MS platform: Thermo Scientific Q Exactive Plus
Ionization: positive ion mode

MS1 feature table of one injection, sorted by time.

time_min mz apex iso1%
0.89 474.218 9.4e5 -
0.89 110.009 7.1e5 -
0.91 189.052 3.3e6 -
0.91 217.155 2.4e6 -
0.91 151.096 2.4e6 -
0.91 456.207 2.1e6 -
0.91 282.191 1.9e6 -
0.91 678.281 1.4e6 -
0.91 238.119 9.8e5 -
0.91 264.144 9.4e5 -
0.91 268.141 9.1e5 -
0.91 190.012 8.9e5 -
0.91 247.111 8.7e5 -
0.91 353.191 8.4e5 -
0.91 168.123 7.6e5 -
0.91 516.228 7.6e5 -
0.91 87.093 7.3e5 -
0.91 210.149 7.3e5 -
0.91 173.078 7.0e5 -
0.91 330.166 6.3e5 -
0.91 257.117 5.3e5 -
0.91 335.181 5.3e5 -
0.92 203.031 4.1e6 -
0.92 331.197 1.7e6 -
0.92 291.048 1.0e6 -
0.92 293.101 9.3e5 -
0.92 374.203 9.3e5 -
0.92 187.057 9.3e5 -
0.92 329.063 8.2e5 -
0.92 296.170 7.9e5 -
0.92 151.035 7.1e5 -
0.92 188.176 5.8e5 -
0.92 123.041 5.6e5 -
0.93 279.101 2.7e6 13
0.93 267.170 1.6e6 25
0.93 173.128 7.8e5 -
0.93 182.102 5.6e5 -
0.95 94.045 1.0e6 -
0.98 247.058 9.7e5 9
0.98 191.091 8.3e5 -
1.00 195.123 2.0e6 9
1.00 254.160 5.6e5 -
1.02 240.180 5.7e5 -
1.04 98.512 2.9e6 -
1.04 182.029 1.4e6 -
1.05 113.964 1.6e6 -
1.13 172.977 8.2e5 -
1.23 159.969 5.2e5 -
1.24 131.118 3.1e6 6
1.24 141.959 8.9e5 -
1.24 109.101 5.5e5 7
1.27 112.050 4.6e6 -
1.27 160.133 3.8e6 -
1.27 224.128 3.8e6 16
1.27 696.237 3.3e6 -
1.27 342.139 3.0e6 13
1.27 85.029 3.0e6 -
1.27 127.039 3.0e6 6
1.27 280.139 2.9e6 -
1.27 250.128 2.7e6 -
1.27 325.113 2.7e6 10
1.27 244.093 2.6e6 -
1.27 289.139 2.6e6 -
1.27 230.114 2.5e6 -
1.27 186.087 2.3e6 -
1.27 203.139 2.3e6 -
1.27 136.062 2.2e6 -
1.27 155.081 2.1e6 -
1.27 89.060 2.1e6 4
1.27 254.125 2.0e6 -
1.27 305.134 1.9e6 -
1.27 154.097 1.9e6 -
1.27 683.225 1.9e6 -
1.27 190.107 1.8e6 -
1.27 87.026 1.6e6 -
1.27 226.119 1.5e6 -
1.27 188.092 1.4e6 -
1.27 128.071 1.4e6 -
1.27 347.145 1.4e6 -
1.27 129.054 1.4e6 -
1.27 262.129 1.4e6 -
1.27 266.124 1.4e6 -
1.27 248.113 1.3e6 -
1.27 206.102 1.3e6 -
1.27 95.060 1.3e6 -
1.27 442.191 1.2e6 -
1.27 219.134 1.1e6 -
1.27 175.108 1.0e6 -
1.27 148.097 1.0e6 -
1.27 272.171 1.0e6 -
1.27 218.102 9.1e5 -
1.27 219.098 9.0e5 -
1.27 81.045 8.8e5 -
1.27 119.083 8.5e5 -
1.27 147.065 8.4e5 -
1.27 321.165 8.3e5 -
1.27 170.081 8.3e5 -
1.27 99.044 8.2e5 -
1.27 402.161 8.1e5 -
1.27 131.034 8.0e5 -
